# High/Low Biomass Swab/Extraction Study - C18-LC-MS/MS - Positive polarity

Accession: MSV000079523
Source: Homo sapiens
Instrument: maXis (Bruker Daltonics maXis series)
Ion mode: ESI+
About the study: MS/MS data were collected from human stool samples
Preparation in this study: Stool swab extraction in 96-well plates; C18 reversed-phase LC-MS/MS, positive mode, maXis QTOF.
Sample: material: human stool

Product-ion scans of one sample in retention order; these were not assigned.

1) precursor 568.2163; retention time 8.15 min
productMz = [91.077, 155.103, 161.040, 163.041, 166.125, 172.097, 175.992, 177.120, 181.039, 188.957, 196.079, 211.147, 239.146, 240.084, 254.094, 256.116, 315.225, 337.101, 338.104, 339.248, 360.321, 373.340, 376.269, 410.948, 411.738, 437.151, 441.302, 442.928, 446.706, 503.306, 503.868, 506.263, 522.423, 528.016, 565.554, 566.410]
h = [41, 38, 33, 31, 33, 24, 21, 24, 30, 31, 29, 23, 34, 24, 28, 37, 26, 100, 47, 28, 30, 31, 24, 49, 24, 25, 22, 28, 33, 28, 30, 31, 29, 40, 25, 26]

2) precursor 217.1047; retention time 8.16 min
productMz = [102.067, 141.051, 153.932, 158.082, 176.043, 177.113, 196.104, 198.120, 201.114, 217.107]
h = [17, 13, 17, 34, 15, 11, 19, 16, 6, 100]

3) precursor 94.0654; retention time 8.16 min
productMz = [91.542, 94.066]
h = [52, 100]

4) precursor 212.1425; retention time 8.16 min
productMz = [85.101, 112.092, 130.086, 139.941, 149.059, 150.061, 151.069, 153.163, 165.069, 170.092, 185.107, 195.123]
h = [43, 29, 46, 48, 100, 63, 42, 71, 41, 41, 36, 37]

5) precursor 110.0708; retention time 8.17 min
productMz = [79.998, 88.004, 88.020, 110.075]
h = [5, 100, 69, 93]

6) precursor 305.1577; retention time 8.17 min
productMz = [80.945, 113.058, 159.085, 170.079, 203.135, 238.080, 249.133, 265.220, 267.202, 269.168, 280.057, 303.190, 305.159]
h = [22, 8, 3, 24, 29, 26, 28, 25, 31, 25, 21, 22, 100]

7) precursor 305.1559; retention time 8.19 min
productMz = [101.061, 114.092, 163.125, 165.936, 175.113, 176.972, 199.193, 207.079, 219.122, 257.120, 262.146, 263.919, 303.152, 303.221, 305.159]
h = [30, 27, 15, 6, 19, 29, 23, 24, 25, 10, 17, 27, 5, 20, 100]

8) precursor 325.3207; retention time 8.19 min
productMz = [130.114, 151.076, 163.143, 181.160, 228.891, 248.246, 261.927, 267.260, 268.096, 282.277, 284.204, 284.305, 285.277, 286.299, 292.118, 303.297, 310.781, 316.145, 323.301, 325.319]
h = [46, 32, 27, 36, 35, 40, 22, 9, 29, 36, 33, 16, 70, 32, 30, 58, 55, 40, 23, 100]

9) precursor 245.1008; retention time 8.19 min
productMz = [101.061, 107.962, 124.083, 130.085, 135.052, 142.058, 167.144, 172.096, 183.132, 186.114, 187.117, 208.116, 209.155, 217.123, 221.146, 226.177]
h = [32, 23, 30, 22, 23, 28, 28, 37, 34, 100, 25, 41, 25, 15, 11, 21]

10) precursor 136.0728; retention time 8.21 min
productMz = [94.061, 136.074]
h = [32, 100]

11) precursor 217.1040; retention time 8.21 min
productMz = [80.947, 101.059, 125.084, 158.056, 158.080, 160.080, 161.108, 163.077, 175.083, 176.958, 183.102, 189.124, 203.138, 217.105]
h = [16, 22, 12, 5, 50, 24, 19, 14, 21, 22, 22, 17, 25, 100]

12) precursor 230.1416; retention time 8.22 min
productMz = [85.917, 107.090, 114.090, 130.087, 131.974, 144.001, 148.085, 159.143, 161.108, 172.096, 173.066, 184.893, 188.113, 190.899]
h = [6, 25, 23, 21, 4, 15, 19, 16, 20, 100, 17, 24, 27, 17]

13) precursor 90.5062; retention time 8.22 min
productMz = [75.433, 87.534]
h = [21, 100]

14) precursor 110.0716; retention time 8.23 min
productMz = [89.509, 97.511, 98.515, 99.513, 108.516, 110.069]
h = [53, 43, 42, 82, 50, 100]

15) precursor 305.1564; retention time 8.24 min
productMz = [142.941, 145.167, 161.017, 161.926, 162.902, 176.837, 177.062, 213.084, 244.190, 247.241, 249.130, 283.163, 303.154, 303.332, 305.160]
h = [26, 25, 23, 6, 19, 18, 26, 19, 31, 17, 28, 22, 22, 29, 100]

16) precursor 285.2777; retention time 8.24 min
productMz = [90.978, 116.972, 181.165, 182.103, 201.108, 213.136, 228.133, 241.235, 243.098, 244.097, 245.188, 253.913, 265.252, 266.266, 267.149, 269.263, 276.180]
h = [87, 77, 45, 83, 89, 63, 66, 7, 92, 61, 55, 100, 66, 44, 73, 97, 48]

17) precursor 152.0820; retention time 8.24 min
productMz = [83.059, 109.075, 109.934, 110.074, 135.054, 135.080, 135.971, 142.063, 152.080]
h = [35, 26, 25, 36, 17, 44, 30, 35, 100]

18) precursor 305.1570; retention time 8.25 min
productMz = [80.945, 113.055, 162.904, 165.112, 184.898, 200.072, 219.110, 238.949, 239.140, 243.957, 248.076, 249.145, 254.982, 261.136, 262.007, 262.835, 263.158, 271.155, 303.142, 303.242, 305.156]
h = [16, 18, 20, 19, 22, 4, 16, 7, 16, 6, 18, 22, 9, 20, 26, 20, 23, 24, 14, 20, 100]

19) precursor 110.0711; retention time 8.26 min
productMz = [88.007, 92.946, 98.965, 99.017, 110.073]
h = [8, 22, 22, 21, 100]

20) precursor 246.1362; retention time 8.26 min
productMz = [87.041, 101.059, 124.085, 136.075, 162.909, 162.973, 163.903, 172.098, 173.119, 186.114, 187.108, 209.155, 244.149]
h = [25, 52, 100, 27, 30, 13, 23, 52, 29, 34, 21, 14, 28]

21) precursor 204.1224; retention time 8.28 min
productMz = [95.062, 133.072, 157.856, 162.912, 176.078, 177.163, 178.130, 204.126]
h = [49, 65, 28, 41, 57, 44, 38, 100]

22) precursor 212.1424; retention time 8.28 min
productMz = [82.071, 86.999, 95.086, 111.115, 112.958, 130.086, 135.105, 135.160, 149.059, 150.198, 157.088, 166.918, 169.088, 212.142]
h = [34, 4, 49, 39, 4, 34, 34, 5, 45, 4, 48, 23, 38, 100]

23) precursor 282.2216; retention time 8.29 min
productMz = [95.091, 117.069, 123.079, 134.099, 154.895, 182.076, 186.109, 187.116, 199.139, 200.131, 201.131, 211.133, 239.140, 265.099, 282.218]
h = [22, 14, 5, 9, 23, 21, 25, 22, 18, 29, 10, 36, 25, 15, 100]

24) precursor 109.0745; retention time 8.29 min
productMz = [87.004, 101.055, 109.077]
h = [64, 15, 100]

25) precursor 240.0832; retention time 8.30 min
productMz = [85.103, 87.041, 105.030, 110.105, 112.022, 125.057, 158.083, 172.098, 186.217, 196.079, 206.127, 212.110, 223.095]
h = [31, 30, 25, 30, 17, 29, 36, 100, 27, 16, 37, 28, 14]

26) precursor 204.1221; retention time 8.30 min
productMz = [87.041, 101.059, 141.015, 144.096, 146.072, 162.098, 163.095, 178.132, 187.078, 199.976, 204.123]
h = [34, 100, 44, 28, 39, 29, 27, 34, 44, 36, 74]

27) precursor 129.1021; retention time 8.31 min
productMz = [128.025, 128.083, 128.117, 129.039, 129.068, 129.102]
h = [26, 33, 62, 35, 52, 100]

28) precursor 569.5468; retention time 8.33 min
productMz = [81.069, 95.084, 96.089, 97.100, 109.098, 111.114, 123.115, 125.137, 137.132, 149.132, 162.904, 167.183, 173.153, 207.210, 219.169, 226.138, 244.162, 249.257, 252.123, 253.169, 254.100, 267.267, 268.226, 268.268, 284.067, 285.273, 285.316, 286.278, 287.293, 307.118, 315.287, 324.969, 329.234, 361.201, 530.342, 567.291]
h = [13, 13, 14, 14, 32, 21, 16, 13, 21, 12, 12, 14, 15, 16, 20, 13, 13, 14, 11, 11, 15, 100, 15, 39, 13, 90, 25, 34, 20, 16, 15, 12, 11, 13, 13, 11]

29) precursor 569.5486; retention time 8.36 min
productMz = [89.056, 94.985, 95.010, 95.085, 97.102, 98.103, 109.100, 112.121, 127.145, 137.126, 162.905, 213.067, 249.252, 255.099, 265.135, 267.271, 268.268, 285.278, 285.310, 286.287, 288.143, 302.049, 303.277, 303.346, 329.057, 337.107, 341.360, 351.265, 365.138, 372.154, 402.133, 429.372, 443.104, 516.167, 530.095, 540.320]
h = [13, 10, 14, 21, 20, 11, 12, 14, 11, 10, 11, 15, 12, 12, 15, 100, 42, 29, 15, 13, 13, 11, 11, 11, 15, 12, 10, 11, 13, 12, 15, 13, 14, 16, 12, 15]

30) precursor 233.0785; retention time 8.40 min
productMz = [87.045, 104.004, 112.075, 119.956, 150.066, 172.097, 173.119, 173.962, 175.091, 188.924, 189.107, 191.100, 217.111, 233.078]
h = [27, 21, 19, 15, 14, 74, 7, 17, 25, 18, 17, 11, 29, 100]

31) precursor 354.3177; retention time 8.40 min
productMz = [76.957, 77.063, 99.064, 104.990, 109.070, 111.121, 113.077, 117.073, 127.090, 129.075, 131.088, 131.107, 135.084, 147.083, 172.095, 173.082, 185.982, 188.086, 205.158, 222.060, 225.260, 227.090, 254.103, 261.223, 282.280, 287.128, 293.206, 295.278, 312.275, 313.290, 331.156, 331.302, 332.308, 338.420, 351.313, 354.320]
h = [11, 17, 82, 14, 18, 22, 31, 20, 16, 19, 26, 22, 15, 26, 18, 15, 26, 18, 16, 14, 21, 12, 16, 14, 15, 10, 20, 19, 16, 46, 10, 81, 36, 12, 13, 100]

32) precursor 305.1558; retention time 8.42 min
productMz = [145.122, 176.077, 200.044, 202.860, 207.119, 223.937, 229.147, 236.839, 237.106, 241.081, 259.154, 263.100, 264.129, 269.873, 270.112, 285.278, 303.131, 305.156]
h = [7, 13, 10, 4, 18, 12, 15, 9, 3, 12, 14, 7, 13, 16, 4, 10, 18, 100]

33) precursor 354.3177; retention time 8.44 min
productMz = [92.061, 99.062, 102.051, 117.075, 121.069, 131.084, 156.048, 225.128, 227.104, 228.172, 237.988, 241.198, 271.135, 283.169, 288.159, 293.224, 294.130, 296.296, 298.143, 303.228, 304.240, 309.324, 310.307, 312.286, 313.301, 330.064, 330.769, 331.203, 331.304, 331.358, 332.305, 338.341, 339.735, 350.791, 352.178, 354.318]
h = [42, 37, 31, 52, 34, 28, 33, 30, 40, 27, 33, 35, 29, 34, 31, 27, 36, 28, 33, 33, 42, 29, 38, 37, 38, 33, 30, 29, 80, 51, 57, 28, 45, 33, 38, 100]

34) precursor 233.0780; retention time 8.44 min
productMz = [87.046, 90.980, 130.085, 150.100, 161.072, 166.128, 172.096, 173.069, 173.107, 174.099, 176.108, 188.116, 189.126, 190.902, 191.092, 191.152, 215.082, 233.077]
h = [16, 29, 24, 15, 21, 19, 100, 18, 29, 19, 12, 12, 16, 19, 15, 6, 15, 58]

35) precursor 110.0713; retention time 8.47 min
productMz = [84.080, 92.049, 100.012, 106.017, 110.072]
h = [19, 25, 22, 42, 100]

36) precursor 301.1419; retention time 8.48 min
productMz = [76.075, 107.082, 123.055, 128.081, 133.086, 149.079, 162.930, 177.131, 205.947, 211.124, 219.104, 235.144, 238.221, 241.250, 256.132, 257.142, 260.131, 262.816, 263.151, 266.149, 277.265, 282.133, 283.177, 285.103, 285.274, 299.150, 299.249, 301.138]
h = [65, 31, 51, 43, 65, 68, 43, 33, 5, 79, 66, 53, 35, 51, 85, 55, 49, 53, 54, 35, 30, 73, 79, 42, 47, 55, 42, 100]

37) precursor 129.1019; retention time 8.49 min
productMz = [93.015, 129.102]
h = [18, 100]

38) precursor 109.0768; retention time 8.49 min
productMz = [77.886, 98.015, 109.074]
h = [47, 39, 100]

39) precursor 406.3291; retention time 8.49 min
productMz = [109.046, 136.073, 149.135, 158.086, 164.033, 165.163, 173.082, 183.124, 186.110, 220.174, 234.145, 248.142, 249.265, 254.100, 286.811, 287.246, 310.928, 321.238, 348.175, 349.222, 356.827, 360.324, 361.326, 362.377, 364.386, 366.107, 367.363, 377.326, 385.363, 404.133, 404.217, 404.269]
h = [60, 47, 49, 63, 55, 44, 52, 55, 79, 25, 37, 12, 38, 57, 31, 47, 25, 53, 20, 66, 5, 100, 62, 32, 44, 29, 26, 62, 59, 25, 52, 62]

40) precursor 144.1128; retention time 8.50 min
productMz = [84.042, 102.087, 103.870, 103.953, 114.087, 121.966, 123.968, 126.049, 131.962, 144.115]
h = [19, 48, 28, 31, 34, 86, 31, 22, 100, 71]
